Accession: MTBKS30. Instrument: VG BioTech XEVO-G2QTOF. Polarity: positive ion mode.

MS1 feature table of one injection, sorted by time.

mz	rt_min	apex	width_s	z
97.968	0.05	3.1e2	2	-
184.984	0.05	3.2e2	1	-
159.960	0.06	3.5e2	1	-
163.941	0.08	4.0e2	1	-
159.963	0.10	3.9e2	1	-
145.928	0.11	3.1e2	2	-
159.968	0.13	4.4e2	3	-
163.941	0.15	5.1e2	1	-
171.990	0.15	3.2e2	0	-
107.950	0.15	3.1e2	4	-
143.960	0.16	3.8e2	3	-
171.995	0.17	3.3e2	1	-
117.935	0.18	4.0e2	2	-
159.965	0.19	3.4e2	1	-
159.967	0.19	4.4e2	1	-
145.929	0.20	3.1e2	2	-
182.990	0.20	4.7e2	1	-
184.986	0.21	3.3e2	1	-
107.950	0.21	2.9e2	2	-
159.971	0.22	2.9e2	1	-
143.958	0.23	3.9e2	3	-
142.963	0.27	2.8e2	1	-
159.966	0.28	4.0e2	1	-
96.962	0.29	2.9e2	1	-
143.957	0.29	3.5e2	2	-
159.971	0.29	3.3e2	1	-
142.961	0.29	3.1e2	1	-
159.967	0.31	4.2e2	1	-
143.959	0.31	4.1e2	4	-
142.962	0.32	3.4e2	2	-
159.966	0.34	4.6e2	3	-
117.935	0.35	4.0e2	3	-
97.967	0.35	3.2e2	0	-
145.929	0.36	3.2e2	3	-
182.986	0.36	6.7e2	4	-
139.961	0.36	2.9e2	1	-
159.965	0.37	5.0e2	3	-
184.986	0.37	3.6e2	1	-
96.960	0.38	2.8e2	1	-
135.941	0.39	3.7e2	1	-
142.961	0.39	2.8e2	3	-
159.968	0.39	4.1e2	2	-
117.935	0.39	3.3e2	3	-
139.964	0.40	3.4e2	3	-
143.961	0.42	3.2e2	3	1
113.964	0.42	6.0e2	4	1
163.939	0.42	4.6e2	3	-
182.990	0.42	4.0e2	1	-
118.941	0.43	3.6e2	1	-
142.963	0.43	3.3e2	1	-
182.985	0.43	7.3e2	3	-
143.961	0.43	4.4e2	1	-
145.929	0.44	3.3e2	7	-
135.941	0.46	3.7e2	1	-
117.935	0.46	3.7e2	2	-
142.961	0.47	3.0e2	2	-
143.958	0.48	4.3e2	2	-
184.985	0.49	4.0e2	1	-
128.952	0.49	5.4e2	1	-
117.935	0.49	2.9e2	2	-
163.940	0.49	5.3e2	8	-
143.962	0.49	3.1e2	1	-
182.985	0.53	7.1e2	13	-
142.962	0.56	2.8e2	2	-
139.965	0.57	3.0e2	1	-
107.950	0.57	2.8e2	1	-
118.943	0.58	5.3e2	3	-
159.964	0.60	3.1e2	1	-
113.964	0.61	5.6e2	13	1
184.985	0.62	3.3e2	2	-
159.966	0.63	4.7e2	1	-
163.941	0.64	5.0e2	4	1
186.963	0.64	4.0e2	1	-
159.969	0.64	3.3e2	1	-
143.957	0.65	4.2e2	1	-
159.965	0.66	4.2e2	1	-
184.985	0.66	3.9e2	2	-
107.951	0.67	3.9e2	1	-
159.968	0.67	4.0e2	2	-
145.928	0.68	2.9e2	3	-
143.959	0.69	4.4e2	2	-
231.915	0.71	3.6e2	1	-
296.937	0.72	2.9e2	1	-
88.993	0.72	4.8e2	1	-
413.869	0.72	3.6e2	1	-
243.995	0.72	4.7e2	1	-
158.013	0.72	3.8e2	1	-
413.921	0.72	3.3e2	0	-
231.920	0.72	4.1e2	2	-
497.907	0.72	3.3e2	1	-
220.980	0.72	4.3e2	1	-
498.914	0.72	3.9e2	1	-
298.943	0.72	5.2e2	1	-
232.922	0.72	3.2e2	3	-
243.002	0.73	6.0e2	4	-
219.980	0.73	3.5e2	1	-
450.920	0.73	3.2e2	1	-
228.967	0.73	4.9e2	2	-
242.998	0.73	4.4e2	1	-
241.956	0.73	2.9e2	1	-
288.957	0.73	6.5e2	4	-
643.887	0.73	5.3e2	1	-
186.958	0.73	3.8e2	1	-
414.918	0.73	2.9e2	1	-
255.939	0.73	4.1e2	2	-
527.902	0.73	4.0e2	1	-
94.545	0.73	5.1e2	1	-
113.010	0.73	4.8e2	2	-
240.955	0.73	3.6e2	1	-
698.873	0.73	3.2e2	3	1
454.898	0.73	3.0e2	1	-
412.930	0.74	6.3e2	1	-
287.960	0.74	5.7e2	4	-
755.866	0.74	3.9e2	2	-
265.019	0.74	7.4e2	1	-
356.932	0.74	6.0e2	3	1
66.019	0.74	5.6e2	4	-
271.946	0.74	7.2e2	3	-
240.952	0.74	7.0e2	3	-
613.883	0.74	6.4e2	2	-
107.001	0.74	6.3e2	3	-
468.914	0.74	4.5e2	1	-
254.944	0.74	3.3e2	2	-
643.881	0.74	6.9e2	3	1
451.905	0.74	6.6e2	2	-
583.897	0.74	5.7e2	1	-
140.960	0.74	3.4e2	1	-
868.841	0.74	3.4e2	1	-
612.896	0.75	6.8e2	1	-
496.902	0.75	6.5e2	2	-
497.913	0.75	6.2e2	2	-
316.953	0.75	5.1e2	2	-
528.903	0.75	4.1e2	2	1
425.954	0.75	2.9e2	2	-
82.014	0.75	6.5e2	4	-
242.998	0.75	5.5e2	2	-
106.004	0.75	5.2e2	4	-
469.913	0.75	3.6e2	1	-
297.944	0.75	5.9e2	3	-
298.941	0.75	5.6e2	1	-
614.883	0.75	4.4e2	2	-
453.904	0.75	4.3e2	1	-
612.908	0.75	3.5e2	1	-
423.954	0.75	3.3e2	2	-
870.829	0.75	3.2e2	2	-
699.866	0.75	2.8e2	1	1
160.994	0.75	5.7e2	2	-
754.863	0.75	4.5e2	1	-
337.970	0.75	4.0e2	2	-
266.018	0.75	3.6e2	2	-
414.928	0.75	3.4e2	1	-
527.904	0.75	5.8e2	2	-
100.024	0.75	3.8e2	3	-
415.870	0.75	3.5e2	2	-
95.043	0.75	3.3e2	3	-
812.851	0.75	2.9e2	1	-
413.923	0.76	6.1e2	2	-
423.959	0.76	3.8e2	1	-
263.929	0.76	3.2e2	2	-
754.885	0.76	3.2e2	1	1
498.891	0.76	3.2e2	1	-
228.969	0.76	6.2e2	2	-
727.864	0.76	3.8e2	0	-
413.862	0.76	3.5e2	1	-
582.898	0.76	5.8e2	3	1
204.966	0.76	5.3e2	1	-
582.885	0.76	3.9e2	1	-
227.984	0.76	6.5e2	2	-
386.926	0.76	6.3e2	2	-
272.944	0.76	4.9e2	4	-
243.995	0.76	4.3e2	2	-
141.957	0.76	4.3e2	2	-
468.907	0.76	3.9e2	1	-
267.011	0.76	2.8e2	2	-
453.900	0.76	4.0e2	0	-
470.924	0.76	3.3e2	1	-
69.983	0.76	3.0e2	0	-
525.903	0.77	7.3e2	1	-
413.872	0.77	6.7e2	3	-
314.948	0.77	6.6e2	1	-
497.909	0.77	6.3e2	1	-
868.835	0.77	3.0e2	1	-
158.959	0.77	3.4e2	2	-
500.907	0.77	3.1e2	2	-
315.956	0.77	3.0e2	1	-
527.897	0.77	4.6e2	1	1
452.898	0.77	4.3e2	1	-
198.942	0.77	3.6e2	1	-
158.963	0.77	3.2e2	1	-
582.888	0.77	4.3e2	1	-
243.998	0.78	4.9e2	1	-
584.885	0.78	4.9e2	1	-
643.890	0.78	4.3e2	1	-
219.987	0.78	4.0e2	1	-
267.016	0.78	3.6e2	1	-
423.949	0.78	3.1e2	1	-
414.873	0.78	2.9e2	1	-
216.951	0.78	4.8e2	1	-
198.939	0.78	4.4e2	1	-
240.956	0.78	3.2e2	1	-
611.887	0.78	3.2e2	1	-
266.922	0.78	4.0e2	1	1
406.855	0.79	2.9e2	1	-
602.774	0.79	5.3e2	1	1
522.805	0.79	3.7e2	1	-
435.845	0.79	3.2e2	1	-
519.824	0.79	2.9e2	1	-
688.738	0.79	5.1e2	1	-
489.798	0.80	5.2e2	0	-
336.845	0.80	4.4e2	1	-
436.871	0.80	3.5e2	1	-
574.754	0.80	6.3e2	2	-
686.733	0.80	4.1e2	1	-
492.797	0.80	3.2e2	1	-
908.598	0.80	5.2e2	2	-
573.752	0.80	3.3e2	1	-
995.565	0.80	3.3e2	0	1
742.668	0.80	5.9e2	1	-
992.561	0.80	4.5e2	1	1
444.796	0.80	4.1e2	1	-
910.590	0.81	5.9e2	1	-
1063.501	0.81	3.8e2	1	-
190.912	0.81	3.1e2	1	-
1078.526	0.81	2.9e2	1	-
574.742	0.81	5.5e2	1	-
1021.525	0.81	3.9e2	1	-
936.568	0.81	3.7e2	1	1
1246.443	0.81	3.5e2	1	-
543.747	0.81	3.4e2	1	-
1048.482	0.81	6.7e2	1	-
826.626	0.81	4.6e2	1	-
492.788	0.81	4.4e2	1	-
543.723	0.81	3.9e2	1	-
908.577	0.81	3.7e2	1	-
1049.509	0.81	3.6e2	0	-
528.750	0.81	3.1e2	2	-
978.541	0.81	3.3e2	1	-
1399.360	0.81	3.2e2	1	1
963.541	0.81	7.3e2	1	-
526.760	0.81	6.9e2	2	-
824.639	0.81	4.3e2	1	-
1006.532	0.81	3.4e2	1	-
908.618	0.81	3.1e2	1	-
1047.509	0.82	6.8e2	1	-
1133.453	0.82	4.8e2	1	-
879.597	0.82	3.3e2	1	-
1298.421	0.82	3.0e2	1	-
714.644	0.82	3.0e2	1	-
978.552	0.82	2.8e2	1	-
1090.471	0.82	5.3e2	1	1
1173.447	0.82	4.8e2	1	-
1007.515	0.82	4.7e2	1	1
1257.408	0.82	3.8e2	1	1
190.914	0.82	3.2e2	2	-
1090.485	0.82	5.5e2	1	1
920.571	0.82	4.6e2	1	-
1342.355	0.82	4.1e2	1	1
798.615	0.82	3.8e2	1	-
1298.358	0.82	3.2e2	1	-
1231.433	0.82	2.8e2	1	-
921.561	0.82	7.1e2	1	1
1174.441	0.82	7.1e2	1	-
442.796	0.82	5.8e2	2	-
630.689	0.82	5.6e2	1	-
1298.381	0.82	5.4e2	1	-
1004.515	0.82	4.8e2	1	-
1217.437	0.82	4.6e2	1	1
1383.342	0.82	3.5e2	1	-
1215.406	0.82	3.3e2	1	-
1006.024	0.82	3.1e2	1	-
1341.390	0.82	3.0e2	1	-
1050.481	0.82	3.0e2	2	1
1088.491	0.82	2.9e2	1	-
1468.315	0.82	6.2e2	1	-
920.554	0.82	3.4e2	1	-
528.766	0.82	3.3e2	1	-
798.599	0.82	3.0e2	1	-
1384.347	0.83	7.1e2	1	1
1006.515	0.83	6.4e2	1	-
1088.474	0.83	3.7e2	2	-
1218.415	0.83	2.9e2	1	-
1089.478	0.83	6.7e2	1	-
1215.423	0.83	5.4e2	1	-
1134.463	0.83	3.8e2	2	-
123.927	0.83	3.5e2	2	-
1382.365	0.83	3.3e2	1	-
1259.385	0.83	3.1e2	1	-
1299.378	0.83	3.6e2	1	-
545.737	0.83	5.2e2	2	-
921.549	0.83	4.3e2	1	-
958.529	0.83	4.2e2	1	-
461.776	0.83	3.8e2	2	-
1128.445	0.83	3.0e2	1	1
956.505	0.83	3.8e2	1	-
700.615	0.83	3.7e2	0	-
293.850	0.84	6.2e2	2	-
1085.458	0.84	4.1e2	1	-
1040.486	0.84	3.1e2	1	-
1000.511	0.84	2.9e2	2	-
1169.434	0.84	2.8e2	1	-
952.509	0.84	5.5e2	0	-
632.659	0.84	4.9e2	1	-
880.562	0.84	4.1e2	1	-
1036.482	0.84	3.1e2	1	-
1041.505	0.84	2.9e2	1	-
1253.390	0.84	2.8e2	1	-
1122.419	0.84	5.9e2	1	-
601.771	0.84	5.4e2	1	-
464.746	0.84	4.4e2	0	-
319.877	0.84	4.1e2	1	-
868.536	0.84	3.5e2	1	-
634.650	0.84	3.4e2	1	-
1124.440	0.84	3.4e2	1	-
716.628	0.84	3.0e2	1	-
618.665	0.84	6.5e2	1	-
616.667	0.84	5.9e2	1	-
954.507	0.84	5.2e2	1	-
700.632	0.84	5.1e2	1	-
702.620	0.84	5.0e2	1	-
716.617	0.84	3.5e2	1	-
265.923	0.84	6.7e2	2	-
786.588	0.84	5.6e2	1	-
548.696	0.84	4.2e2	1	-
784.599	0.84	3.6e2	1	-
198.853	0.84	3.2e2	1	-
284.816	0.84	5.8e2	1	-
870.542	0.84	4.7e2	1	-
517.807	0.84	4.5e2	1	-
942.495	0.84	2.9e2	1	-
452.738	0.85	4.5e2	1	-
1038.473	0.85	4.3e2	1	-
198.859	0.85	3.5e2	1	-
591.742	0.85	3.5e2	1	-
351.886	0.85	3.1e2	1	-
526.676	0.85	5.1e2	1	-
438.714	0.85	5.2e2	1	-
151.951	0.85	5.2e2	2	-
440.709	0.85	4.7e2	0	-
331.875	0.85	6.3e2	1	-
390.900	0.85	2.8e2	1	-
345.883	0.85	2.8e2	1	-
270.789	0.85	7.5e2	1	-
323.842	0.85	3.7e2	1	-
339.854	0.85	3.3e2	1	-
296.063	0.86	7.2e2	1	-
321.844	0.86	6.4e2	1	-
288.785	0.86	3.2e2	1	-
339.862	0.86	3.1e2	1	-
286.785	0.86	4.7e2	1	-
337.859	0.86	6.8e2	1	-
288.777	0.86	3.4e2	1	-
383.846	0.86	4.0e2	1	-
222.028	0.86	3.8e2	1	-
173.129	0.86	4.4e2	2	-
116.033	0.87	3.8e2	1	-
106.049	0.87	3.7e2	1	-
483.712	0.87	3.0e2	1	1
141.960	0.87	3.0e2	1	-
176.894	0.87	2.9e2	2	-
540.768	0.87	4.3e2	1	-
310.830	0.87	4.3e2	1	-
304.149	0.87	7.4e2	1	-
366.878	0.87	3.7e2	0	-
359.906	0.87	2.8e2	1	-
120.066	0.87	7.4e2	2	-
399.145	0.88	6.0e2	1	-
472.833	0.88	3.5e2	1	1
540.757	0.88	3.4e2	0	-
502.812	0.88	5.4e2	1	-
472.838	0.88	3.7e2	1	1
423.937	0.88	4.2e2	1	-
252.017	0.88	3.8e2	2	-
212.854	0.88	3.3e2	1	-
483.954	0.88	3.3e2	1	-
366.877	0.89	5.0e2	1	-
113.071	0.89	7.3e2	2	-
177.106	0.89	3.6e2	1	1
357.251	0.89	3.3e2	2	-
258.108	0.90	6.8e2	1	1
290.967	0.90	6.6e2	2	-
247.059	0.90	3.1e2	1	-
134.048	0.90	2.9e2	0	-
256.131	0.90	2.9e2	1	-
274.934	0.90	6.7e2	2	-
143.082	0.90	6.6e2	2	-
184.075	0.90	4.4e2	1	-
96.960	0.90	2.8e2	1	-
187.002	0.91	3.3e2	1	-
128.950	0.91	7.2e2	3	-
179.127	0.91	3.6e2	1	-
329.869	0.91	3.2e2	1	-
118.086	0.91	5.9e2	1	-
143.079	0.91	3.6e2	2	-
200.955	0.92	3.1e2	2	-
249.041	0.92	3.4e2	1	-
507.842	0.92	3.3e2	1	-
329.861	0.92	3.1e2	2	-
114.972	0.92	5.8e2	2	-
335.980	0.93	4.2e2	2	-
147.066	0.93	4.3e2	1	-
